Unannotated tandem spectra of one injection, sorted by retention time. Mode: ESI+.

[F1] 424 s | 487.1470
Ion m/z;I(rel)
320.075;18
393.138;149
394.141;32
409.135;25
411.095;60
412.096;14
425.113;24
426.120;39
429.104;49
441.105;34
442.079;29
443.123;31
453.107;45
454.110;19
457.099;395
458.103;107
459.100;34
471.115;128
472.123;154
473.124;44
474.119;15
487.146;999

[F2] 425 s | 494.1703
Ion m/z;I(rel)
400.161;135
401.164;21
416.156;23
418.118;53
432.135;21
433.141;44
434.077;11
435.125;16
436.128;50
448.129;27
449.100;29
450.144;30
460.129;56
461.134;19
463.119;20
464.124;404
465.126;77
466.121;29
478.139;154
479.146;173
480.147;36
494.171;999

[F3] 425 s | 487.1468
Ion m/z;I(rel)
383.102;10
393.137;120
394.142;28
409.133;18
411.095;45
425.111;17
426.116;40
429.107;47
430.111;12
441.106;23
442.077;24
443.120;23
453.105;37
454.110;18
457.100;320
458.103;77
459.099;32
471.116;115
472.123;138
473.125;38
474.124;10
487.147;999

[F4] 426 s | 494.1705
Ion m/z;I(rel)
400.162;136
401.164;21
416.157;24
418.118;54
432.135;22
433.141;47
434.114;12
435.125;17
436.129;50
448.128;28
449.100;29
450.144;31
460.128;56
461.134;19
463.119;22
464.123;406
465.126;77
466.121;31
478.140;154
479.146;176
480.147;36
494.171;999

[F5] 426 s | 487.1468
Ion m/z;I(rel)
378.113;11
393.139;115
394.141;28
409.134;17
411.095;42
412.097;10
425.111;18
426.117;32
429.105;44
441.107;22
442.076;22
443.119;24
453.107;38
454.111;20
457.100;331
458.102;72
459.099;29
471.115;113
472.122;147
473.123;35
474.120;10
487.146;999

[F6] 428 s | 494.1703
Ion m/z;I(rel)
400.161;129
401.164;20
416.157;24
418.118;53
432.134;21
433.141;43
435.124;15
436.128;47
448.128;26
449.100;28
450.144;29
460.128;52
461.133;19
463.119;20
464.123;392
465.126;72
466.121;30
478.139;146
479.146;161
480.146;33
481.144;11
494.170;999

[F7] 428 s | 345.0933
Ion m/z;I(rel)
166.080;58
236.108;65
265.104;41
269.086;77
297.080;64
298.084;999
316.095;306
327.083;489
345.093;556

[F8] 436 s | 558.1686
Ion m/z;I(rel)
123.066;116
181.085;53
205.044;279
219.018;95
234.043;232
253.008;102
268.031;411
270.025;35
291.145;999
292.149;131
558.167;361

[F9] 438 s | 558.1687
Ion m/z;I(rel)
123.066;88
181.084;35
205.044;304
219.020;112
220.027;35
234.043;268
253.007;98
268.030;396
269.032;36
270.026;30
291.145;999
292.149;140
556.154;39
558.169;390

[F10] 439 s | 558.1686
Ion m/z;I(rel)
123.067;95
181.086;39
205.045;401
206.047;22
207.040;22
219.020;163
220.027;42
221.035;34
230.117;24
234.043;311
245.104;24
253.008;120
261.099;30
268.031;448
269.032;29
270.028;43
291.145;999
292.149;146
556.154;44
558.168;287

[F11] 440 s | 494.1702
Ion m/z;I(rel)
400.162;171
401.164;23
416.155;23
418.118;67
432.133;23
433.143;43
435.120;15
436.130;53
448.127;28
449.100;28
450.143;29
460.130;58
463.119;20
464.124;400
465.127;65
466.122;45
478.140;146
479.146;154
480.146;24
494.170;999

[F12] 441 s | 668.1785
Ion m/z;I(rel)
181.086;109
291.146;90
376.073;56
378.041;95
460.181;69
478.141;54
493.162;53
668.177;999

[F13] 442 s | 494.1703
Ion m/z;I(rel)
400.162;164
416.158;34
418.117;56
432.133;21
433.142;40
436.129;48
448.129;29
449.101;28
450.145;33
460.128;40
463.118;19
464.123;429
465.126;88
466.120;27
478.139;154
479.145;155
480.148;29
494.170;999

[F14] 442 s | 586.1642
Ion m/z;I(rel)
181.086;351
232.096;66
238.039;58
291.020;48
291.146;43
354.032;143
368.052;65
522.110;291
523.115;76
554.138;183
571.139;80
586.162;999

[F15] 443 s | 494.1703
Ion m/z;I(rel)
400.161;108
418.118;62
432.135;25
433.140;38
436.126;39
446.164;23
448.127;26
449.099;19
450.144;27
460.128;41
464.123;309
465.126;55
478.139;120
479.146;111
480.148;22
494.170;999

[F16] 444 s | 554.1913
Ion m/z;I(rel)
123.066;41
181.086;999
182.090;87
201.078;31
205.045;121
219.020;56
232.097;101
234.043;115
253.006;33
268.030;185
291.076;131
291.145;516
306.082;147
322.058;28
354.087;471
355.088;61
356.083;38
479.152;37
522.165;71
554.190;861

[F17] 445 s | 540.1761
Ion m/z;I(rel)
123.066;52
204.051;59
205.049;56
221.041;56
237.030;116
252.053;199
291.145;322
404.168;94
433.164;357
478.157;257
540.175;999

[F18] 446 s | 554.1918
Ion m/z;I(rel)
123.067;46
181.086;999
182.089;84
205.044;164
219.020;90
232.096;117
234.043;139
253.008;85
268.030;259
291.076;125
291.145;756
306.084;114
354.086;482
355.087;52
370.065;74
480.156;70
522.163;87
554.191;811

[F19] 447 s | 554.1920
Ion m/z;I(rel)
123.067;86
181.085;670
182.089;71
205.045;280
219.019;101
220.026;44
232.096;126
234.043;225
253.007;56
268.030;335
291.077;88
291.144;999
306.083;93
354.086;360
370.064;108
480.156;152
554.191;627

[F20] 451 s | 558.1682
Ion m/z;I(rel)
123.066;75
176.047;22
181.086;64
205.045;317
219.019;135
220.027;42
221.034;39
234.043;270
253.007;117
261.098;24
268.031;420
269.033;26
270.026;39
275.114;21
291.145;999
292.148;141
370.064;48
465.135;21
479.152;27
480.159;43
556.152;129
558.167;304

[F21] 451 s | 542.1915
Ion m/z;I(rel)
123.067;77
174.040;34
204.051;249
205.054;220
219.020;45
222.007;94
237.030;311
239.027;23
251.050;25
252.054;756
253.056;38
254.050;47
261.097;24
275.114;24
291.145;999
292.148;163
540.175;44
542.191;507

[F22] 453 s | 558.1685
Ion m/z;I(rel)
123.066;76
181.086;30
205.044;322
219.019;132
220.027;43
221.035;36
234.043;283
253.007;124
261.098;27
268.031;434
269.033;22
270.026;38
275.114;21
291.145;999
292.148;150
556.153;45
558.168;307

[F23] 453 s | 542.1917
Ion m/z;I(rel)
123.067;88
174.039;33
176.048;20
204.050;207
205.049;228
219.020;56
222.007;96
237.030;315
251.050;22
252.053;774
253.054;27
254.050;45
261.097;26
276.120;23
291.145;999
292.148;163
540.174;85
542.190;510

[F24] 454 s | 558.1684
Ion m/z;I(rel)
123.066;82
181.086;21
205.045;309
219.019;124
220.027;43
221.035;36
234.043;278
253.007;115
261.099;24
268.031;436
269.033;23
270.027;37
291.145;999
292.148;152
556.152;27
558.168;304

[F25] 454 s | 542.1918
Ion m/z;I(rel)
123.066;63
174.040;24
204.050;254
205.052;218
219.019;45
222.007;84
236.025;30
237.030;301
251.049;25
252.053;737
253.056;33
254.050;39
261.100;24
275.114;26
291.145;999
292.148;153
463.119;28
540.175;201
542.189;529

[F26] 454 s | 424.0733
Ion m/z;I(rel)
272.073;136
274.057;55
315.046;83
347.017;164
362.042;353
376.063;71
377.065;999
379.061;109

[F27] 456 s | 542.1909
Ion m/z;I(rel)
123.066;81
174.039;43
204.051;175
205.051;229
219.019;49
222.007;87
237.031;353
252.054;758
254.049;59
291.146;999
292.149;168
460.148;49
463.120;45
540.174;416
542.190;572

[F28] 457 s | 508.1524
Ion m/z;I(rel)
134.027;53
163.025;38
460.145;80
478.103;194
492.119;69
493.122;41
508.150;999

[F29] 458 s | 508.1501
Ion m/z;I(rel)
134.026;35
340.071;27
414.143;37
447.118;52
449.103;40
450.108;51
460.147;85
462.111;38
474.110;32
478.103;270
479.106;46
492.118;79
493.127;70
508.149;999

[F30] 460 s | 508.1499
Ion m/z;I(rel)
134.026;36
181.086;17
266.174;22
414.141;29
447.123;63
449.105;52
450.108;48
460.090;37
460.146;42
462.110;41
464.120;25
474.109;31
478.103;252
479.106;56
492.117;91
493.125;69
508.149;999

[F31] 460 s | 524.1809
Ion m/z;I(rel)
121.004;38
123.066;167
176.056;73
181.086;693
182.088;68
188.019;87
206.029;55
207.024;455
232.097;110
236.023;40
245.103;35
261.064;101
291.145;470
309.052;105
324.076;999
325.076;95
326.071;57
492.155;53
524.180;830

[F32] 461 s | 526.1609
Ion m/z;I(rel)
123.066;415
150.003;55
181.086;372
182.089;64
188.019;206
206.029;194
207.024;939
209.019;56
230.116;58
236.022;117
245.104;54
261.066;57
261.098;73
275.112;60
291.145;971
292.148;140
309.053;93
324.077;456
325.077;97
326.072;84
524.179;368
526.160;999

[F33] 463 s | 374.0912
Ion m/z;I(rel)
298.084;50
326.080;172
327.083;999
356.082;155
374.091;670

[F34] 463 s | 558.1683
Ion m/z;I(rel)
123.066;96
181.087;44
205.044;274
219.020;150
220.028;50
234.043;245
253.008;104
268.031;380
270.025;35
291.145;999
292.148;144
462.163;220
463.164;75
556.152;444
558.165;446

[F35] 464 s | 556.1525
Ion m/z;I(rel)
123.067;46
181.086;145
205.046;192
219.018;87
234.043;143
253.007;85
268.031;247
291.145;655
354.086;92
462.161;409
463.166;79
494.133;86
508.096;78
554.192;133
556.152;999

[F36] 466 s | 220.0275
Ion m/z;I(rel)
114.027;114
115.035;33
121.029;110
129.050;39
143.025;60
149.023;999
162.031;31
172.024;80
191.029;216
220.028;65

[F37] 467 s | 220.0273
Ion m/z;I(rel)
114.027;149
115.003;45
115.035;52
121.029;166
129.051;64
143.025;63
149.023;999
157.042;42
172.024;89
191.028;174
220.027;103

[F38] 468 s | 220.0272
Ion m/z;I(rel)
93.033;29
96.070;53
114.027;175
115.004;53
115.035;54
116.042;33
121.029;132
129.050;73
143.026;80
149.023;999
158.048;35
162.031;39
172.024;86
191.029;164
220.027;99

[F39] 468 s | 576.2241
Ion m/z;I(rel)
181.085;413
182.089;39
232.096;97
261.064;140
324.076;792
325.080;72
326.071;37
460.181;170
477.131;71
478.138;65
492.155;426
493.160;133
576.223;999

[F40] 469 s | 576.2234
Ion m/z;I(rel)
181.085;555
182.089;36
232.097;149
261.065;167
309.051;58
324.076;999
325.079;90
326.071;70
460.182;213
477.131;97
478.140;76
492.154;425
493.161;155
494.159;56
576.222;926

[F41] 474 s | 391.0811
Ion m/z;I(rel)
212.065;53
269.085;80
291.144;67
296.067;61
297.077;161
298.083;143
315.074;227
326.062;150
344.072;999
373.070;315
391.081;632

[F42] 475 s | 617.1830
Ion m/z;I(rel)
370.064;33
385.087;20
587.138;117
601.154;49
602.161;81
617.183;999

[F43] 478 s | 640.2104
Ion m/z;I(rel)
181.086;494
182.089;44
232.096;95
307.052;112
370.063;338
371.064;43
372.059;40
479.153;78
480.159;207
527.156;117
528.159;31
538.143;184
539.147;36
556.154;94
640.209;999

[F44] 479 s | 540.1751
Ion m/z;I(rel)
181.086;97
190.992;126
206.016;197
221.040;999
222.041;64
223.035;46
235.014;291
250.037;57
396.034;45
478.139;63
540.174;718

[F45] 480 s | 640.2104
Ion m/z;I(rel)
181.086;572
182.089;51
232.097;116
307.053;103
370.064;332
371.064;47
479.151;65
480.157;155
527.156;99
538.143;123
556.154;93
640.209;999

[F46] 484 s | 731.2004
Ion m/z;I(rel)
181.087;33
291.146;55
434.175;34
448.148;130
462.162;302
463.168;116
481.166;65
510.166;512
511.170;128
512.164;55
731.199;999

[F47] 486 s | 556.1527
Ion m/z;I(rel)
205.043;54
208.020;64
234.042;41
237.016;324
291.145;92
447.125;39
476.124;72
508.098;81
538.145;101
554.136;132
556.153;999

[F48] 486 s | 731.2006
Ion m/z;I(rel)
181.085;52
291.145;38
448.145;163
462.163;332
463.167;96
481.167;75
510.165;526
511.170;96
512.163;54
713.189;51
731.200;999

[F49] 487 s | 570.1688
Ion m/z;I(rel)
181.086;937
182.089;109
232.097;157
307.054;137
370.064;635
371.065;85
372.059;53
538.141;116
570.169;999

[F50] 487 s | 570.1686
Ion m/z;I(rel)
181.086;934
182.089;74
232.097;154
307.053;157
340.017;47
369.057;28
370.064;690
371.065;69
372.063;85
538.144;84
570.167;999

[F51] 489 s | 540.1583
Ion m/z;I(rel)
181.086;29
338.092;41
446.151;46
458.170;12
464.106;75
465.110;15
476.125;14
479.128;22
482.117;27
492.154;130
493.159;29
494.123;20
496.130;23
506.117;23
510.111;260
511.115;51
512.113;33
524.127;84
525.131;36
538.197;30
540.158;999

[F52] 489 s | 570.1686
Ion m/z;I(rel)
181.086;926
182.089;88
201.077;25
232.097;130
307.051;142
340.016;32
370.064;675
371.064;76
372.059;80
538.141;109
570.168;999

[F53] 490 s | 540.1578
Ion m/z;I(rel)
181.086;54
338.091;58
446.149;58
464.106;100
465.108;25
479.129;27
482.117;36
492.156;139
493.162;23
494.120;26
496.131;20
506.116;30
510.111;265
511.115;48
512.109;31
524.126;92
525.132;42
538.196;46
540.157;999

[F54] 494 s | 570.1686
Ion m/z;I(rel)
181.086;965
182.089;87
201.077;26
232.096;175
233.100;23
307.052;191
308.052;21
309.049;21
322.061;31
340.016;60
355.040;40
369.060;27
370.064;999
371.066;120
372.060;95
508.097;23
524.126;25
538.143;127
539.146;28
540.129;35
570.168;866

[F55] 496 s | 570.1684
Ion m/z;I(rel)
181.086;998
182.089;96
201.078;30
232.097;184
233.100;26
307.053;196
309.049;21
322.060;31
340.017;62
355.041;36
369.060;29
370.064;999
371.066;109
372.060;93
508.097;23
524.128;25
538.143;126
539.145;27
540.129;42
570.168;857

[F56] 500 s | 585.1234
Ion m/z;I(rel)
174.039;86
178.071;59
222.043;250
345.075;46
346.078;999
348.074;58
567.113;122

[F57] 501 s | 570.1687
Ion m/z;I(rel)
181.085;912
182.089;98
232.097;193
307.052;167
340.017;44
370.064;784
371.066;92
372.062;89
538.142;78
570.167;999

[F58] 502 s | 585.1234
Ion m/z;I(rel)
130.067;38
174.040;88
178.070;64
222.042;226
317.077;39
345.073;71
346.077;999
435.109;39
567.111;106

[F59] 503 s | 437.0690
Ion m/z;I(rel)
260.020;63
312.100;63
313.059;98
338.077;54
339.083;207
342.058;106
343.066;94
344.073;141
357.037;94
375.038;56
390.061;55
437.068;999

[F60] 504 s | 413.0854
Ion m/z;I(rel)
176.055;131
242.091;127
243.098;101
257.067;94
259.083;160
272.088;62
276.074;64
286.065;80
287.072;101
288.081;97
289.088;112
290.097;68
300.079;64
301.089;78
305.070;259
318.075;77
333.066;65
334.068;999
335.071;52
336.066;77
347.072;133
365.081;76

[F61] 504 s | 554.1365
Ion m/z;I(rel)
69.034;55
155.071;43
195.063;38
259.119;32
281.100;66
441.182;264
442.185;48
444.116;40
473.158;38
474.162;843
475.164;155
492.118;87
507.143;120
554.137;999

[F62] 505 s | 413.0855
Ion m/z;I(rel)
176.056;126
242.091;155
243.098;117
257.068;107
259.082;185
271.082;62
272.087;93
276.073;85
286.065;72
287.071;100
288.082;120
289.088;148
290.097;63
300.079;69
301.090;106
305.071;363
316.059;69
333.064;64
334.068;999
336.072;83
347.072;145
365.082;97

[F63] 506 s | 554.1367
Ion m/z;I(rel)
281.101;26
441.183;272
442.183;55
444.114;32
445.163;42
458.130;24
473.157;30
474.162;932
475.165;174
476.164;45
492.118;97
493.124;30
507.141;177
508.143;39
554.137;999

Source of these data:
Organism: Burkholderia cenocepacia
Mass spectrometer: impact II
Run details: medium: M9 minimal medium; method: positive mode, impact II; extract: ethyl acetate; strain: K56-2; genotype: hmgA mutant (pyomelanin-producing)
Study: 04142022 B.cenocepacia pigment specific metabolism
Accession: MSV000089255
